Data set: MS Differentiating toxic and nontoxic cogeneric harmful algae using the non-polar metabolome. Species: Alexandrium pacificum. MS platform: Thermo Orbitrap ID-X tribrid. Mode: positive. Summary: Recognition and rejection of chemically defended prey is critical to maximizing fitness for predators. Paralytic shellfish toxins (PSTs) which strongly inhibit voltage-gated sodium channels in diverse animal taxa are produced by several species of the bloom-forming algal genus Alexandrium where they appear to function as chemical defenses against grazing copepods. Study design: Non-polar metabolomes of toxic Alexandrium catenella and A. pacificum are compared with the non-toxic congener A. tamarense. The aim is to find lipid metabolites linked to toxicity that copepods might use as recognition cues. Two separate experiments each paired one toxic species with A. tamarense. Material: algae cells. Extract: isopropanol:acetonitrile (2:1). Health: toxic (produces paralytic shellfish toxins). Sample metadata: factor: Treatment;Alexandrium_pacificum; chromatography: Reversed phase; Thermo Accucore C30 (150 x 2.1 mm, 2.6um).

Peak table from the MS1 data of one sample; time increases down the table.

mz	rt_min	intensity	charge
914.817	8.24	7.0e5	-
1796.486	8.24	7.0e5	-
1170.943	8.24	5.2e5	-
1782.476	8.25	1.2e6	1
951.809	8.25	8.9e5	-
1706.446	8.25	6.7e5	1
851.710	8.26	3.7e6	-
876.782	8.26	1.7e6	-
928.833	8.26	1.7e6	1
864.802	8.26	9.2e5	-
573.488	8.26	8.9e5	1
976.833	8.26	8.7e5	-
915.821	8.26	8.0e5	-
623.504	8.26	7.8e5	-
1733.462	8.26	6.6e5	-
1240.948	8.26	5.6e5	-
1675.475	8.27	3.5e6	1
1018.880	8.27	2.8e6	1
978.848	8.27	2.7e6	1
1088.885	8.27	2.3e6	-
1032.895	8.27	2.0e6	1
926.853	8.27	1.9e6	1
173.448	8.27	1.8e6	-
902.817	8.27	1.8e6	1
1853.553	8.27	1.4e6	1
964.833	8.27	1.4e6	1
577.519	8.27	1.3e6	1
1686.500	8.27	1.1e6	-
946.786	8.27	1.0e6	1
1168.939	8.27	1.0e6	-
1649.459	8.27	1.0e6	1
1730.446	8.27	8.2e5	-
913.798	8.27	7.2e5	-
1711.511	8.27	7.0e5	1
1851.260	8.27	5.4e5	-
1761.527	8.28	1.4e6	1
1700.478	8.28	1.2e6	-
940.869	8.28	1.0e6	1
1832.493	8.28	9.9e5	1
943.715	8.28	9.7e5	-
910.786	8.28	7.4e5	1
1699.474	8.28	6.5e5	-
1685.496	8.28	6.5e5	-
808.739	8.29	1.6e6	1
551.503	8.29	1.2e6	-
963.812	8.29	9.5e5	-
1735.512	8.29	9.0e5	1
906.791	8.29	6.2e5	-
887.781	8.29	6.1e5	-
917.700	8.29	6.1e5	1
937.797	8.29	5.5e5	-
888.802	8.29	5.2e5	-
995.874	8.29	2.0e6	-
1756.462	8.29	1.4e6	1
1806.477	8.29	1.4e6	1
1731.449	8.29	1.1e6	-
1780.462	8.29	9.1e5	1
969.713	8.29	6.4e5	-
852.713	8.30	2.1e6	1
940.833	8.30	1.1e6	-
952.833	8.30	9.5e5	1
939.820	8.30	8.4e5	-
907.794	8.30	7.0e5	-
930.751	8.30	5.9e5	-
880.776	8.31	6.6e5	1
1788.546	8.31	5.3e5	-
1152.895	8.32	3.7e6	1
1008.838	8.32	1.6e6	1
782.724	8.32	1.0e6	1
173.449	8.32	9.8e5	-
938.817	8.32	6.0e5	-
1166.932	8.33	2.4e6	1
1050.849	8.33	1.7e6	1
1115.904	8.33	1.4e6	-
978.885	8.33	1.2e6	1
792.781	8.33	8.8e5	1
1221.903	8.33	8.1e5	1
992.900	8.33	7.7e5	1
879.886	8.33	6.8e5	-
960.829	8.33	6.7e5	-
834.755	8.34	1.3e6	1
828.744	8.34	6.5e5	-
1192.948	8.35	3.3e6	1
1044.896	8.36	7.9e5	1
1058.911	8.36	7.4e5	1
1068.896	8.36	6.0e5	1
953.757	8.37	2.5e6	1
1242.964	8.37	2.3e6	-
1197.903	8.37	1.2e6	1
979.773	8.37	1.1e6	1
1003.773	8.37	1.0e6	1
436.342	8.37	5.7e5	-
1244.970	8.38	9.5e5	-
1247.919	8.38	5.1e5	1
1142.932	8.39	1.5e6	-
1095.856	8.39	7.3e5	1
972.802	8.39	6.6e5	1
1144.939	8.40	5.5e5	-
929.757	8.40	3.1e6	1
1126.880	8.40	1.9e6	1
1243.967	8.40	1.9e6	-
413.266	8.40	7.5e5	1
1034.854	8.40	6.8e5	1
1005.788	8.40	5.9e5	1
994.880	8.41	2.8e6	1
877.726	8.41	2.3e6	1
1008.896	8.41	2.1e6	1
1091.904	8.41	1.7e6	1
968.864	8.41	1.5e6	1
903.741	8.41	1.4e6	1
952.833	8.41	1.2e6	1
982.880	8.41	1.1e6	1
1070.911	8.41	5.8e5	1
1084.927	8.41	5.8e5	1
942.849	8.42	2.8e6	1
956.864	8.42	1.8e6	1
1114.901	8.42	1.5e6	-
880.797	8.43	2.6e6	1
1140.917	8.43	2.3e6	-
1703.507	8.44	5.5e5	1
1580.187	8.44	5.3e5	1
876.802	8.45	2.3e6	-
1677.491	8.45	8.1e5	1
820.813	8.45	7.1e5	1
936.802	8.45	5.9e5	1
851.780	8.46	3.0e6	1
750.734	8.46	8.4e5	-
860.770	8.47	1.7e6	1
549.488	8.47	1.2e6	1
864.801	8.47	1.0e6	1
904.833	8.47	6.8e5	1
829.747	8.47	6.7e5	-
1213.032	8.47	5.1e5	1
1632.431	8.48	3.7e6	1
1090.901	8.48	2.5e6	-
878.817	8.48	2.2e6	1
910.786	8.48	1.9e6	1
1658.446	8.48	1.7e6	1
804.744	8.48	1.1e6	1
828.744	8.48	7.1e5	-
843.684	8.48	5.2e5	1
1024.833	8.49	3.1e6	1
523.472	8.49	1.6e6	1
577.519	8.49	8.4e5	1
895.697	8.49	7.1e5	1
863.781	8.49	6.8e5	1
1606.415	8.50	1.5e6	1
1575.444	8.50	9.6e5	1
173.449	8.50	6.9e5	-
551.503	8.50	5.1e5	-
801.695	8.51	2.7e6	1
1218.964	8.51	1.7e6	1
1281.962	8.51	1.1e6	1
1687.510	8.51	6.3e5	1
1170.954	8.51	6.0e5	-
1713.527	8.51	5.4e5	1
1679.506	8.52	2.9e6	1
858.791	8.52	2.5e6	1
1141.920	8.52	2.1e6	-
916.796	8.52	1.6e6	1
952.869	8.52	1.1e6	1
978.885	8.52	1.1e6	1
1280.958	8.52	7.6e5	-
928.869	8.52	6.8e5	-
966.885	8.52	6.1e5	1
1044.895	8.52	5.9e5	-
1684.462	8.52	8.8e5	1
173.448	8.52	7.5e5	-
992.900	8.52	6.1e5	-
931.852	8.52	6.0e5	-
887.746	8.52	5.7e5	1
906.791	8.52	5.5e5	1
1731.537	8.53	1.1e6	1
886.786	8.53	9.5e5	-
1710.477	8.53	7.1e5	1
902.817	8.54	2.6e6	1
1036.869	8.54	2.0e6	1
1705.522	8.54	1.6e6	1
1092.917	8.55	3.7e6	1
934.871	8.55	1.4e6	1
930.849	8.55	7.2e5	-
1068.916	8.55	7.2e5	1
1116.916	8.56	3.9e6	1
1268.979	8.56	1.2e6	1
968.864	8.56	1.2e6	1
1244.979	8.56	1.1e6	1
982.880	8.56	6.4e5	1
1076.864	8.56	6.3e5	1
977.757	8.56	5.4e5	1
1177.010	8.56	5.4e5	-
960.838	8.57	7.7e5	1
1097.872	8.58	1.1e6	1
1213.010	8.58	7.9e5	1
903.741	8.58	7.8e5	1
776.749	8.58	5.7e5	1
846.828	8.58	5.1e5	-
728.659	8.59	1.4e6	1
1162.995	8.59	6.7e5	1
1121.872	8.60	1.0e6	1
1171.966	8.60	6.8e5	1
1227.026	8.60	5.1e5	1
1147.887	8.61	1.4e6	1
878.797	8.61	9.3e5	1
1159.866	8.61	8.9e5	1
1145.950	8.61	6.9e5	-
1133.851	8.62	8.8e5	1
830.760	8.63	3.0e6	1
976.832	8.63	2.2e6	1
1198.974	8.63	6.1e5	1
984.895	8.63	5.1e5	1
862.786	8.64	1.2e6	1
905.757	8.64	5.8e5	1
980.900	8.65	2.2e6	1
994.916	8.65	1.6e6	1
915.778	8.65	1.3e6	1
970.880	8.65	8.6e5	1
913.832	8.65	7.0e5	-
938.854	8.65	6.2e5	1
1705.523	8.65	5.8e5	-
954.885	8.66	3.5e6	1
1020.895	8.66	2.6e6	1
968.901	8.66	2.5e6	1
889.762	8.66	2.0e6	1
955.772	8.66	1.9e6	1
1078.895	8.66	1.7e6	1
1731.538	8.66	8.3e5	1
906.849	8.66	6.4e5	-
1807.569	8.66	5.6e5	1
959.883	8.67	4.2e6	1
836.771	8.67	3.5e6	1
1034.911	8.67	1.7e6	1
903.821	8.67	1.2e6	1
1756.541	8.67	6.8e5	1
930.848	8.67	6.5e5	1
1741.558	8.67	6.3e5	1
800.749	8.67	5.4e5	1
980.864	8.67	5.1e5	1
1120.939	8.68	1.4e6	1
1781.553	8.68	1.3e6	1
1040.885	8.68	9.2e5	1
1066.901	8.68	8.0e5	-
1786.509	8.68	7.9e5	1
978.849	8.68	5.9e5	-
1125.894	8.68	5.3e5	-
953.837	8.69	1.0e6	1
1831.569	8.69	1.0e6	1
810.755	8.69	6.5e5	1
952.834	8.70	7.5e5	-
957.779	8.70	6.2e5	-
945.731	8.70	6.2e5	1
898.786	8.71	4.0e6	1
754.729	8.72	1.0e6	1
1028.862	8.74	5.5e5	1
1007.804	8.75	2.5e6	1
1030.880	8.75	5.8e5	1
856.775	8.75	4.0e6	1
1072.927	8.75	2.2e6	1
981.788	8.75	2.1e6	1
1046.911	8.75	1.9e6	1
808.776	8.75	1.6e6	1
1086.942	8.75	1.5e6	1
1123.888	8.75	1.5e6	1
1060.927	8.75	1.4e6	1
861.731	8.75	6.3e5	1
1220.979	8.75	6.2e5	-
1147.963	8.75	5.5e5	-
1189.010	8.76	9.4e5	1
1203.026	8.76	6.3e5	1
1026.849	8.78	1.6e6	1
1070.932	8.78	8.7e5	1
806.760	8.78	7.2e5	1
980.901	8.78	6.1e5	-
1221.982	8.78	5.8e5	-
1144.948	8.79	4.0e6	1
369.352	8.79	2.8e6	1
1194.964	8.79	2.3e6	1
911.826	8.79	1.8e6	1
1416.159	8.79	1.3e6	1
1173.903	8.79	1.2e6	1
860.807	8.79	9.7e5	1
1215.026	8.79	6.9e5	1
1042.901	8.80	1.6e6	1
719.574	8.80	1.1e6	1
1149.903	8.80	9.4e5	1
1239.026	8.80	7.3e5	1
1000.833	8.81	2.5e6	1
413.266	8.82	1.1e6	-
926.817	8.83	3.8e6	1
984.896	8.83	6.4e5	1
970.880	8.84	9.2e5	1
905.757	8.84	7.4e5	1
1573.387	8.84	5.1e5	1
904.833	8.86	2.8e6	1
908.807	8.86	1.1e6	1
887.746	8.86	9.2e5	-
1740.525	8.86	8.1e5	1
1741.560	8.86	6.8e5	1
1735.569	8.87	2.6e6	1
1714.509	8.87	1.9e6	1
778.765	8.87	1.2e6	1
932.864	8.87	1.1e6	1
848.844	8.87	8.8e5	1
966.885	8.87	7.9e5	1
173.449	8.87	6.7e5	-
862.859	8.87	5.4e5	1
577.519	8.88	1.5e6	1
952.869	8.88	1.2e6	1
551.503	8.88	7.2e5	1
892.833	8.88	7.0e5	1
902.854	8.88	6.9e5	1
904.816	8.88	6.9e5	-
1241.063	8.88	6.5e5	1
1665.528	8.88	6.4e5	1
891.812	8.88	5.5e5	-
1657.523	8.89	2.0e6	1
1715.544	8.89	9.0e5	1
888.749	8.89	7.4e5	1
923.729	8.89	6.1e5	1
1688.494	8.90	1.8e6	1
879.821	8.90	1.7e6	1
1720.578	8.90	6.3e5	-
1662.478	8.90	6.0e5	1
912.837	8.90	5.2e5	1
962.854	8.91	2.1e6	1
954.848	8.91	5.2e5	1
1096.948	8.92	1.6e6	1
956.900	8.92	1.5e6	1
1770.593	8.92	7.8e5	1
173.448	8.92	6.3e5	-
1070.932	8.92	5.2e5	1
908.864	8.93	2.5e6	1
829.726	8.93	2.0e6	1
1006.916	8.93	1.9e6	1
1020.932	8.93	1.1e6	1
970.916	8.93	1.0e6	1
891.778	8.93	7.8e5	1
902.817	8.94	2.9e6	1
910.822	8.94	1.5e6	1
1026.849	8.94	1.4e6	1
941.793	8.94	1.3e6	1
664.603	8.94	1.2e6	1
1311.172	8.94	1.1e6	1
1002.849	8.95	2.7e6	1
1205.042	8.95	8.8e5	1
1068.917	8.96	1.3e6	1
978.864	8.97	2.1e6	1
1125.903	8.97	1.8e6	1
830.796	8.97	7.1e5	1
1044.917	8.97	5.2e5	1
1241.042	8.97	1.2e6	1
1191.026	8.97	1.2e6	1
1255.057	8.97	9.0e5	1
1175.919	8.98	2.8e6	1
1020.917	8.99	5.5e5	1
804.781	9.00	2.9e6	1
874.859	9.00	1.7e6	1
888.874	9.00	1.2e6	1
809.736	9.00	7.7e5	1
878.796	9.01	6.0e5	1
742.650	9.02	7.8e5	1
1156.927	9.03	3.4e6	1
1231.057	9.04	5.1e5	1
1151.919	9.05	1.5e6	1
884.807	9.05	1.0e6	1
1267.057	9.05	7.7e5	1
1217.042	9.05	7.1e5	1
1281.073	9.05	6.2e5	1
1201.935	9.07	1.7e6	1
938.854	9.07	7.1e5	1
1099.888	9.07	7.0e5	1
1094.932	9.08	2.6e6	1
1028.864	9.09	4.1e6	1
928.833	9.09	2.1e6	1
983.804	9.09	1.8e6	1
1048.927	9.09	1.2e6	1
864.802	9.09	1.2e6	1
1062.943	9.09	1.0e6	1
982.916	9.09	1.0e6	1
917.793	9.09	7.0e5	1
996.932	9.09	6.8e5	1
1022.911	9.09	4.0e6	1
972.895	9.09	3.8e6	1
907.773	9.09	3.5e6	1
1036.927	9.09	3.0e6	1
986.911	9.09	2.5e6	1
1072.947	9.09	6.7e5	-
1098.955	9.10	7.3e5	1
1158.958	9.12	1.0e6	1
1073.951	9.12	7.1e5	-
1172.979	9.13	3.5e6	1
1222.995	9.13	2.9e6	-
808.776	9.13	1.3e6	1
1177.935	9.13	9.2e5	-
1227.950	9.13	6.9e5	-
1181.042	9.13	5.2e5	-
852.838	9.14	9.0e5	1
926.817	9.14	8.8e5	1
932.901	9.14	6.1e5	1
862.823	9.15	2.5e6	1
787.715	9.15	1.1e6	1
